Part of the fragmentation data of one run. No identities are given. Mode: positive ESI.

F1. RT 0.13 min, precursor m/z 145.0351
strong (>30%): 84.9597 122.0191
medium (5-30%): 102.9701 121.9660 120.9807
weak (<5%): 56.9652 97.0076 99.0440

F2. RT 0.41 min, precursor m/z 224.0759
strong (>30%): 201.0599 199.0443 171.0130 142.9818
medium (5-30%): 116.9661 144.9974 173.0287 156.9975 155.9745 202.0612
weak (<5%): 144.9612 200.9723 201.0230 200.0456 200.0641 130.9815 197.0290 177.9558

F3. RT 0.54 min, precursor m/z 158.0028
strong (>30%): 125.0025 106.9919 97.0076
medium (5-30%): 128.9507 55.9348 146.9612 135.9453 111.9683 78.9971 153.9556 88.9684
weak (<5%): 125.9609 90.9477 107.9504 129.9788 72.9374 102.0914

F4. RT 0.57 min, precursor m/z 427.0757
strong (>30%): 261.0277 279.0381 321.0489 201.0068 243.0175 219.0175
medium (5-30%): 170.9965 158.9965 98.9751 189.0069 182.9966 291.0376 177.0073 143.0014 307.0324 265.0229 427.0782 237.0287

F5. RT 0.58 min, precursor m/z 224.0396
strong (>30%): 144.9610 201.0236 172.9923 116.9661 201.0599 155.9747 199.0444 159.9690 142.9817 200.9723
medium (5-30%): 171.0134 113.9638 177.9564 141.9587 156.9841 144.9975 131.9745 165.0546

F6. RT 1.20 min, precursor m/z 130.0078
strong (>30%): 87.0041 113.9636
medium (5-30%): 97.0076 96.0093 77.9989 88.9525 86.0064
weak (<5%): 120.0236 125.9609 107.9503 71.9296

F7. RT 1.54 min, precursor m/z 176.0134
strong (>30%): 125.0025 128.9507 106.9919 146.9614
medium (5-30%): 158.0031 135.9453 97.0076 55.9348 153.9559 88.9685 176.0130 125.9610 107.9505 158.9613
weak (<5%): 151.9380 78.9974 148.0180

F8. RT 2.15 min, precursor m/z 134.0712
strong (>30%): 134.0710
medium (5-30%): 56.9653 84.9597 87.0996 107.0489 92.9494 90.0006 115.9638 106.0651 88.0214 97.0071
weak (<5%): 102.9702 97.9915 91.0008 125.8645 100.0053 61.9198

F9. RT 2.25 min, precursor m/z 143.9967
strong (>30%): 84.9598
medium (5-30%): 122.0192 79.0180 102.9702 88.0232 121.9661 120.0235 120.9808 56.9652
weak (<5%): 70.0128 97.0076

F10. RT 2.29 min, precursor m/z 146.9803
strong (>30%): 123.9644 124.0149
medium (5-30%): 97.0075 88.9527 122.0192 84.9598 69.0338 64.9277 146.9808 130.0079 105.9539 142.0257 123.0223
weak (<5%): 85.0286 120.0234 86.9556

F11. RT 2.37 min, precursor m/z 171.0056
strong (>30%): 150.0142 122.0192
medium (5-30%): 148.9771 132.0037 130.9664 149.9404 99.0034 107.9502 89.9400 125.9609
weak (<5%): 131.9300 87.0442 149.9609 90.9032

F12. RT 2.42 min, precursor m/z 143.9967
strong (>30%): 84.9597 79.0180
medium (5-30%): 122.0192 102.9702 88.0231 121.9661 120.0236 120.9807 70.0128 56.9652
weak (<5%): 97.0076

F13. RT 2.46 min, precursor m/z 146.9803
strong (>30%): 123.9644 124.0149
medium (5-30%): 97.0074 64.9276 88.9527 122.0192 84.9598 69.0337 105.9538 130.0079 123.0226 120.0235
weak (<5%): 83.0128

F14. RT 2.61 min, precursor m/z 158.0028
strong (>30%): 125.0025 106.9919 97.0076
medium (5-30%): 128.9507 55.9348 146.9613 135.9453 153.9559 125.9610 78.9971 88.9684 56.9652 90.9477
weak (<5%): 73.0286 107.9505 72.9373 111.9684

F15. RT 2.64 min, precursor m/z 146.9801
strong (>30%): 123.9643 124.0148
medium (5-30%): 88.9524 97.0075 122.0189 64.9275 84.9596 105.9534 69.0338 120.0236 130.0079 123.0226 142.0254

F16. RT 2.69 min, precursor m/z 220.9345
strong (>30%): 90.9766
medium (5-30%): 174.9846 198.0003
weak (<5%): 84.9596

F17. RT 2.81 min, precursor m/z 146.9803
strong (>30%): 123.9644 124.0149
medium (5-30%): 64.9276 122.0190 97.0075 105.9539 88.9526 84.9600 69.0337 123.0230 130.0080
weak (<5%): 142.0253

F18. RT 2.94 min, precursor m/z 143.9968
strong (>30%): 79.0181 84.9598 88.0232 122.0192
medium (5-30%): 102.9702 121.9662 70.0129 56.9653 120.0236 120.9808 97.0076

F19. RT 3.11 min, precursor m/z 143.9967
strong (>30%): 79.0180 84.9598 88.0232 122.0192
medium (5-30%): 121.9661 70.0128 102.9702 56.9652 120.0235 120.9807
weak (<5%): 97.0076 81.0144

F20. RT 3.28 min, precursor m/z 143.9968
strong (>30%): 79.0180 84.9598 88.0232
medium (5-30%): 122.0192 70.0128 121.9661 56.9652 102.9702 120.0236
weak (<5%): 120.9808 97.0077

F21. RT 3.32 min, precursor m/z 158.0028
strong (>30%): 125.0025 106.9919 97.0076
medium (5-30%): 128.9507 55.9349 146.9614 135.9454 56.9653 153.9560 78.9971 125.9611 73.0286
weak (<5%): 90.9477 88.9684 72.9373 87.0439 115.9637 102.0913

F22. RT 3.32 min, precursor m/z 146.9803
strong (>30%): 123.9643 124.0148
medium (5-30%): 64.9276 122.0192 84.9599 83.0130 97.0075 88.9523 105.9538 146.9806
weak (<5%): 123.0227 142.0256 69.0338 92.0181 102.9893

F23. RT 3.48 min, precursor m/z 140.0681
strong (>30%): 140.0681 56.9652 74.0966
medium (5-30%): 116.9656 97.9913
weak (<5%): 114.0889 80.9453 116.0022

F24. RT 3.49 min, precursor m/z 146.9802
strong (>30%): 123.9643 124.0148
medium (5-30%): 64.9276 105.9537 97.0074 84.9597 122.0190 88.9525 83.0131
weak (<5%): 123.0226 69.0337 146.9803 142.0252

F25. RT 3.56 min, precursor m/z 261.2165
strong (>30%): 198.1485 90.9765
medium (5-30%): 237.9077 84.9595 199.1509
weak (<5%): 216.1585 62.0925 135.1162 136.0755 107.0494 91.0548

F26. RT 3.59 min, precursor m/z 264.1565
strong (>30%): 264.1567
medium (5-30%): 122.0714
weak (<5%): 240.9101 222.8984 97.0150 62.8913

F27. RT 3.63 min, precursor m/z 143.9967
strong (>30%): 79.0180 88.0232 84.9598
medium (5-30%): 122.0192 121.9661 70.0128 56.9652 102.9702 120.0236
weak (<5%): 120.9808 81.0144

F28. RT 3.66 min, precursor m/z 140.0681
strong (>30%): 140.0681 56.9652 74.0966
medium (5-30%): 116.9656
weak (<5%): 114.0890 97.9912 116.0020 80.9451

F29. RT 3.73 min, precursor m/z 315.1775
strong (>30%): 315.1775 149.0598
medium (5-30%): 232.9282 250.9387
weak (<5%): 214.9182 150.0621 105.0338 84.9595

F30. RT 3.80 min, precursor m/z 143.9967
strong (>30%): 79.0180 88.0232 84.9598
medium (5-30%): 70.0128 122.0192 121.9661 56.9652 102.9702
weak (<5%): 120.0236

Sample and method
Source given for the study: Homo sapiens
Mass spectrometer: Q Exactive
Preparation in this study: Thermo Q Exactive, C18 reversed-phase UHPLC, positive polarity data-dependent LC-MS/MS.
Material: baby formula
Method: C18 RP-UHPLC, positive mode, Q Exactive
Product: Abbott Pro Sensitive
Project: FOOD Project - Baby Formula
